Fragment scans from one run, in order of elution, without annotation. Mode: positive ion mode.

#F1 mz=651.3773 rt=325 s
57.076,1 153.050,2 159.080,24 163.112,2 175.016,3 187.151,3 215.142,18 231.079,9 251.106,8 253.122,12 271.206,4 287.137,3 309.185,8 365.248,3 539.256,14 595.318,50 619.424,4 651.378,100

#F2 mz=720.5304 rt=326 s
100.112,1 184.074,6 185.075,1 280.261,2 346.021,1 461.789,2 500.483,7 501.484,2 518.493,8 519.492,2 579.533,2 621.343,20 680.428,3 690.997,6 691.497,4 720.531,100

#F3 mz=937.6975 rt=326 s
86.097,2 198.087,1 673.519,1 691.524,16 815.519,13 852.616,1 866.625,7 874.592,6 877.609,1 907.510,1 937.697,100

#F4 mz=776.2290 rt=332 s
184.072,24 223.063,6 266.997,5 281.050,17 297.081,6 299.060,3 341.016,15 355.069,42 371.100,45 429.087,21 445.118,23 503.105,15 519.135,5 571.471,5 593.451,25 717.443,28 741.191,14 776.228,100

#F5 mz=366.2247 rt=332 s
88.076,36 88.113,100 331.331,3 349.346,6 366.226,10

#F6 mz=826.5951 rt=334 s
184.072,27 808.582,100 826.591,58

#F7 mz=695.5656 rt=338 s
86.096,1 184.073,8 250.253,1 482.492,2 488.480,1 506.488,2 512.500,15 636.490,30 689.555,1 693.332,3 695.563,100

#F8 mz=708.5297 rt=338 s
88.077,3 88.112,8 184.072,3 250.250,2 488.480,9 489.482,6 506.493,10 507.489,2 512.493,4 525.490,3 621.319,4 624.411,1 649.420,3 649.499,10 678.993,7 679.492,4 695.569,2 708.530,100

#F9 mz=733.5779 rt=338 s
184.072,40 185.076,1 520.518,1 540.471,10 630.421,5 653.481,2 664.466,3 674.493,3 697.530,1 733.583,100

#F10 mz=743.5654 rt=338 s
184.072,6 185.076,1 538.517,1 559.482,1 560.497,15 683.480,1 684.488,19 741.166,1 743.561,100

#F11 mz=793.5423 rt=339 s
86.096,2 184.072,43 185.074,8 528.470,15 652.462,24 652.523,8 652.545,4 711.538,100 712.547,6 733.497,3 734.009,6 734.416,6 775.528,4

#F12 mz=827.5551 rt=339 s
184.072,25 185.075,4 809.585,100

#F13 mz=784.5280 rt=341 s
184.072,19 203.143,2 219.173,100 601.478,4 725.462,5 766.574,21 784.530,56

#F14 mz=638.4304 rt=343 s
88.076,3 88.114,10 223.051,4 271.204,2 279.114,4 335.175,5 453.120,7 509.183,29 551.324,3 565.244,18 621.308,100 638.431,35

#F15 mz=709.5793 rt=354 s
184.072,4 185.076,1 359.254,1 496.500,1 502.502,1 520.503,1 526.517,15 650.509,28 707.297,1 709.581,100

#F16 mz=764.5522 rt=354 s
184.073,19 444.213,3 474.805,3 543.489,4 579.540,5 666.475,7 667.490,6 682.458,4 683.446,3 705.000,2 705.578,4 706.577,3 725.559,16 726.559,16 727.572,3 734.538,11 735.049,5 764.553,100

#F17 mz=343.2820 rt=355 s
82.066,4 86.096,9 124.999,11 166.064,2 184.072,100 185.074,4 256.262,5 264.267,83 265.271,12 343.285,28

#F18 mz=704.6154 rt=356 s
86.097,3 124.999,7 184.072,100 185.075,45 686.565,10 702.310,5

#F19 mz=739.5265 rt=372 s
146.981,2 556.504,62 680.496,100

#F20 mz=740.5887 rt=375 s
184.073,10 556.505,10 557.508,56 680.496,9 681.500,100 738.192,3

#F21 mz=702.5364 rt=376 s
124.999,1 184.073,31 185.074,1 339.289,1 702.543,100

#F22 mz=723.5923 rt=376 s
184.073,2 265.121,2 360.263,1 361.272,2 365.261,1 510.523,2 534.518,1 540.531,12 664.524,28 667.356,1 721.234,1 723.597,100

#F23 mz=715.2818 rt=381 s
155.011,22 184.074,100 368.344,4 574.493,5 697.572,40

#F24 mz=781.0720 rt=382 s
146.981,14 184.072,20 575.500,5 576.504,19 579.527,6 597.483,19 598.487,78 721.476,22 722.481,100

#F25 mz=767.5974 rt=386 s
184.072,100 185.075,13 582.540,4 625.514,6 626.520,63 708.509,3 758.565,17 759.570,22 760.577,3 765.115,3

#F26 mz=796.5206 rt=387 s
162.954,6 184.072,94 185.075,4 198.089,5 579.532,17 580.535,100 613.457,3 737.448,54 779.560,16 796.513,31

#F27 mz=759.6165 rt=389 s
86.097,3 124.999,7 184.072,100 185.075,44 497.341,3 757.125,10

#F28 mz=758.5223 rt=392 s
86.097,3 125.000,7 184.072,100 496.338,4 756.127,10

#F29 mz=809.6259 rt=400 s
125.000,5 184.073,100 185.076,32 806.979,8

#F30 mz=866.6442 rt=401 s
184.073,29 806.553,5 806.575,3 808.584,100 834.603,5 848.650,7 866.641,37

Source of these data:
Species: Ovis aries
Material: plasma
Treatment: gestational BPA
Dose: medium
Dataset: Metabolomics Workbench ST000686 - GNPS - Lipodomics and Gestational bisphenol A (BPA) exposure
Tags: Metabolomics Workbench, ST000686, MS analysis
